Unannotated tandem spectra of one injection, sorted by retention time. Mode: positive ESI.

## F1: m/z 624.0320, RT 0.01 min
up to 5%: 477.9879
5 to 20%: 540.0051
over 50%: 622.0289

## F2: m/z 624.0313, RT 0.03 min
up to 5%: 558.0171	477.9887
5 to 20%: 540.0067
over 50%: 622.0292

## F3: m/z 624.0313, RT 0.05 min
5 to 20%: 540.0042	477.9891
over 50%: 622.0295

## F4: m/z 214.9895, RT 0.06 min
5 to 20%: 150.9680	111.9832	151.9744	116.9422	140.9550	149.9599	155.9715	123.0848	168.9791	90.9469	155.0065	158.9429	191.9667	117.9356	114.9471	133.9577	187.1116	115.9502	173.9653	136.9428	130.9596	153.0839	101.0079	49.0200
20 to 50%: 142.9539	131.9482	98.9766
over 50%: 132.9573

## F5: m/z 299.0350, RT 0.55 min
up to 5%: 224.9269	238.1391	180.0877	198.7833	132.0726	208.7746	231.8112	77.0682	161.1064	207.9737	140.1476	297.1456
5 to 20%: 299.0374	199.9985	209.9934	122.0709	180.9832	297.0976	182.9802	178.0415	78.1069	236.1306
20 to 50%: 200.9933	210.9889
over 50%: 198.9944	208.9898

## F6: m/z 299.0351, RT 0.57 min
up to 5%: 110.0785	161.0078	96.9640	112.0085
5 to 20%: 199.9985	182.9837	299.0352	208.8117	297.1452	144.1040	209.9814	122.0758	133.1052	168.1065	171.0845	123.0784	226.0972	205.1441	281.1731	120.1160	168.1400	108.0434	211.9924
20 to 50%: 208.9874	200.9904	210.9893
over 50%: 198.9949

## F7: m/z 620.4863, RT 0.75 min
up to 5%: 353.9539	354.9373	373.9646	290.9279	602.0211	478.9884
5 to 20%: 413.9766	415.9720	331.9547	351.9583	541.0037	457.9839	333.9476	289.9437	559.0209	291.9380	329.9579
20 to 50%: 477.9878	558.0164	455.9862	393.9708	475.9923
over 50%: 540.0051

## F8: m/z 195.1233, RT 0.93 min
up to 5%: 46.0260	147.0598	151.1319
5 to 20%: 104.0480	132.0619	105.0519	106.9382
over 50%: 131.0605

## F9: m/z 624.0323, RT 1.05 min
up to 5%: 558.0159
5 to 20%: 540.0049	477.9887
over 50%: 622.0288

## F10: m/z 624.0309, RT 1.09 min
up to 5%: 477.9900
5 to 20%: 540.0034
over 50%: 622.0286

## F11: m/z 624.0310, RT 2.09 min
up to 5%: 477.9889	558.0170
5 to 20%: 540.0048
over 50%: 622.0286

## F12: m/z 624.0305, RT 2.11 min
up to 5%: 477.9893
5 to 20%: 540.0055
over 50%: 622.0283

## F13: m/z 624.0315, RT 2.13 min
up to 5%: 477.9905
5 to 20%: 540.0039
over 50%: 622.0284

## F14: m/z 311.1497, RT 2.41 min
up to 5%: 291.1703	164.1213	158.0793	240.1254	191.1040	231.0760	169.0929	198.0270	218.0934
5 to 20%: 239.1267	293.1335	237.1132	213.1471	265.1455	156.7993	296.1472	107.0680	127.0591	170.0850	294.1368	175.1031	198.1178	252.1438
20 to 50%: 251.1302
over 50%: 238.1241	311.1527

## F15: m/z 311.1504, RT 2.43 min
5 to 20%: 107.0618	133.0800	210.0988	251.1224	277.1135	279.0865	155.0859	252.1479	309.1902	163.1039	293.1375	223.1291	246.9741	265.1532	274.1785	112.1517	179.0670	185.9306	278.1370	219.1784	233.1694	237.1101	240.1412	109.0690	266.1547
20 to 50%: 311.1470	239.1288
over 50%: 238.1237

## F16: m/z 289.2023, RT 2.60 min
5 to 20%: 244.1474	172.1031	203.0448	263.1300	132.0672	274.1643	145.0972	161.0533	181.0763	273.1658	223.1261	269.1932	245.1773	95.0603	173.0799	103.9793	199.0861	146.0873	184.1018	287.1464
20 to 50%: 183.0860	261.1808	145.0724	215.1549	197.1101
over 50%: 243.1484	255.1480	260.1783

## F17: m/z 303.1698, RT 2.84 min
5 to 20%: 201.1001	248.1506	113.0603	234.0965	245.1280	274.2082	132.0688	285.1564	303.1679	239.1660	236.1195	187.0832	212.1207	173.1116	246.1346	121.0507	256.2853	185.0988	217.0873	171.0904	256.1740
20 to 50%: 133.0777	261.1189	263.1286	248.1077	236.0996	251.1359
over 50%: 289.1454

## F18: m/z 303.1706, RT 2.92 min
5 to 20%: 169.0709	183.0900	210.1169	182.0920	201.1136	135.0880	184.1073	161.0736	265.1404	161.0963	241.1184	197.0785	211.1068	257.1743	287.1754	57.0751	147.0757	271.1250	153.0972	225.1387
20 to 50%: 243.1518	303.1683	145.0773	245.1248	289.1494	132.0658	227.1131
over 50%: 285.1578

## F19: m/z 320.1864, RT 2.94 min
up to 5%: 123.0829	251.1311	171.0847	136.0711	201.1087	320.1882	173.1012	186.1257	244.1573	170.0874	131.0657	238.1206	198.0075	150.0971	152.0770	245.8848	265.1436
5 to 20%: 248.1057	303.1633	274.1299	249.1088	274.1802	223.1025	211.1031	275.1299	145.0749
20 to 50%: 292.1660
over 50%: 291.1611

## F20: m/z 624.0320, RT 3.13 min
up to 5%: 558.0142
5 to 20%: 540.0061	477.9886
over 50%: 622.0290

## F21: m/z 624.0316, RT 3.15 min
up to 5%: 558.0153
5 to 20%: 540.0050	477.9894
over 50%: 622.0288

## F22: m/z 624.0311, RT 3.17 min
5 to 20%: 540.0067	477.9882
over 50%: 622.0295

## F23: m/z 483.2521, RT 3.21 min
5 to 20%: 441.2230	141.0860	274.1610	402.9095	481.2379	145.0772	232.9630	403.1929	464.2421	250.1782	187.0001	243.2135	256.1492	195.1303	341.2099	362.0061	145.0485	277.1333	118.1366	358.1310	437.1225	119.0592	298.8652	307.2073
20 to 50%: 255.1467	211.0946	212.1041
over 50%: 273.1609

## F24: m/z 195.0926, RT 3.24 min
up to 5%: 167.0512	131.0826	119.0635
5 to 20%: 126.9941	184.8392	144.9551	153.8772	92.0636	169.0774
over 50%: 195.0921

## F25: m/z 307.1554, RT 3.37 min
up to 5%: 142.1249	159.0881	113.0634	214.1034	237.1047	263.1334	141.0506	185.1175	276.1247	157.0808	161.0952
5 to 20%: 235.1005	247.0999	234.0913	290.1349	236.1030	260.1020	249.1120	170.0926	227.0882	235.1382	158.0943	288.1670	221.0801	226.8636
20 to 50%: 248.1039	289.1459
over 50%: 307.1563

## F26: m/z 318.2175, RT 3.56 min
5 to 20%: 134.0782	248.1049	274.1313	109.1003	149.0223	291.2065	111.9855	186.1570	257.1606	318.2180	168.1385	301.1504	159.0986	160.0884	225.1187	149.1000	212.1324	132.9196	161.1014	173.1065	303.1596	185.0584	262.1893	139.0692	174.0943
20 to 50%: 291.1589	302.2097
over 50%: 133.0764

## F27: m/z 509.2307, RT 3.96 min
5 to 20%: 191.0875	361.2007	417.1711	280.1206	173.0253	224.1193	281.1533	334.7285	258.8543	507.4077	191.0274	240.1562	355.1156	235.1198	339.1634	125.9810	357.2166	262.2084	489.2971	507.2488	149.0974	256.1314	421.0752	431.1398
20 to 50%: 278.1099	149.0586	277.1464
over 50%: 277.1031

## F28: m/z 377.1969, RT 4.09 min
up to 5%: 238.1146	303.1677	210.0993
5 to 20%: 209.0969	221.0827	249.1172	263.1291	251.1315	233.0933
20 to 50%: 235.0998	237.1121
over 50%: 236.1073	377.1994

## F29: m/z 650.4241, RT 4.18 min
up to 5%: 558.0217	477.9870
5 to 20%: 623.0318	540.0087
over 50%: 622.0278

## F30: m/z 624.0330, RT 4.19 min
up to 5%: 475.9906	558.0119
5 to 20%: 540.0048
over 50%: 622.0292

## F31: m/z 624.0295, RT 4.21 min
up to 5%: 477.9897
5 to 20%: 540.0055	558.0154
over 50%: 622.0295

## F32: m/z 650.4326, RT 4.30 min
up to 5%: 622.1184
5 to 20%: 540.0070	623.0268	477.9844	558.0194
over 50%: 622.0267

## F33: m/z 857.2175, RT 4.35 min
5 to 20%: 220.1793
20 to 50%: 622.0271
over 50%: 219.1760

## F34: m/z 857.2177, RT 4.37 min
20 to 50%: 622.0259	220.1789
over 50%: 219.1755

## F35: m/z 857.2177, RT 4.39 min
5 to 20%: 220.1778	622.0308	221.1780
over 50%: 219.1762

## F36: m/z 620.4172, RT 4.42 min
up to 5%: 333.9486	353.9510
5 to 20%: 393.9728	475.9952	413.9752	541.0046	415.9709	455.9890	331.9541	351.9599	289.9474	274.9346	395.9657	290.9281	267.9446	287.9500	269.9407
20 to 50%: 477.9901	558.0169
over 50%: 540.0042

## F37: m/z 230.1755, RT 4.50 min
up to 5%: 187.1123	189.1310	175.1127	119.0863	105.0688	147.1172	177.1286
5 to 20%: 201.1300	161.0965	133.1023	159.1195	133.0641	203.1440	159.0817
over 50%: 217.1607

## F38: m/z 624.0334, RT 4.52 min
5 to 20%: 540.0056	477.9879
over 50%: 622.0287

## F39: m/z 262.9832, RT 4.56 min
5 to 20%: 204.1471	167.1079	212.1673	228.2706	174.1074	115.0360	221.1821	132.0659	106.0806	131.0782	119.0856	142.0799	123.0764	215.1553	248.1320	150.1143	121.0967	144.0684	145.0993	203.1722	95.0140	176.1367	226.0797	199.1313
20 to 50%: 220.1781	203.1441	161.1318
over 50%: 219.1760

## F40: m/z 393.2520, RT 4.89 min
up to 5%: 230.1991	282.8231	212.1295	377.3213	161.1317	110.0536	149.0223	155.0835	257.1776	119.0586	186.9133	140.1382	227.1602	333.1662
5 to 20%: 347.2443	159.0937	342.7840	225.1387	321.2357	325.2505	348.2575	351.2741	375.2444	226.1501	309.2393	210.1156
20 to 50%: 349.2683
over 50%: 393.2548

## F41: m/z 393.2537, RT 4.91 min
5 to 20%: 159.0942	149.0187	119.0595	350.2709	349.2661	347.2502	349.3145	137.0713	213.1531	351.8408	264.1441	100.9580	372.8117	391.3265	153.0619	173.0907	308.2051	262.9206	300.2834	376.2560	158.0844	167.1027	329.2397	328.1978	136.1231	171.0847	236.1333
over 50%: 393.2541

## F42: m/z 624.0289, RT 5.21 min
up to 5%: 477.9878
5 to 20%: 540.0057
over 50%: 622.0287

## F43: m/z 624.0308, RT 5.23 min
up to 5%: 558.0203
5 to 20%: 540.0048	477.9908
over 50%: 622.0288

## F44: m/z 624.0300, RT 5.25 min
up to 5%: 475.9947	558.0173	393.9730
5 to 20%: 540.0049	477.9892
over 50%: 622.0293

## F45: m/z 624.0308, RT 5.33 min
up to 5%: 558.0148
5 to 20%: 540.0038	477.9877
over 50%: 622.0290

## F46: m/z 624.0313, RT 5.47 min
up to 5%: 477.9893
5 to 20%: 540.0059
over 50%: 622.0284

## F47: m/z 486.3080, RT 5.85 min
5 to 20%: 107.0496	275.9796	154.0847	242.1080	262.9756	355.1310	241.1343	429.7788	172.9784	219.1695	224.1047	240.1476	135.0395	279.8814	270.9943	383.1494	153.0740	332.9813	484.2742	133.0710	403.1096	445.1208	383.9789	196.9457	251.8483	254.9869
20 to 50%: 184.8874
over 50%: 486.3065

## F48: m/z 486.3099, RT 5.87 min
5 to 20%: 240.1503	103.0226	262.9917	298.1836	401.2114	186.9992	360.9102	325.0140	274.9498	224.1017	241.1573	283.8675	342.8809	365.8835	312.9643	111.0804	344.2769	297.1080	163.1168	335.0847	403.2174	108.0890	131.0623	184.0886	242.1389	329.2111	184.9043
over 50%: 486.3110

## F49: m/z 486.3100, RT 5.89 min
5 to 20%: 298.1818	407.4409	184.8961	186.9939	224.1088	107.0701	155.1083	180.9855	338.9696	57.0556	484.1998	242.1174	390.1399	241.1525	256.9704	172.9810	430.3520	266.1095	409.0721	108.0807	346.9051	244.1077	342.8578	183.0863	423.2410	238.9377	359.2423
over 50%: 486.3130

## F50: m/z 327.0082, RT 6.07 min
up to 5%: 173.0935
5 to 20%: 82.9859	94.8590	168.1042	45.0625	174.9857	98.9560	249.1888	267.1486	149.1001	150.1314	265.0305	136.0837	176.9131	176.9845	262.9111
over 50%: 98.9848

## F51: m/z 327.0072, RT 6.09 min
5 to 20%: 55.9538	227.0434	174.9954	268.2579	65.9958	98.9619	111.0803	184.8880	175.1558	265.1081	308.1319	311.1656	145.1037	147.1180	235.1566	247.1181	309.2184	161.0105	265.9343	311.8886	185.9332
over 50%: 98.9835

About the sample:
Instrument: impact
Material: sea surface water
Extract: carbon solid-phase filter
Method: injection 20 uL
Dataset: CAICE CARB C18 Aerosol Headspace Samples Maxis Impact LCMS Runs
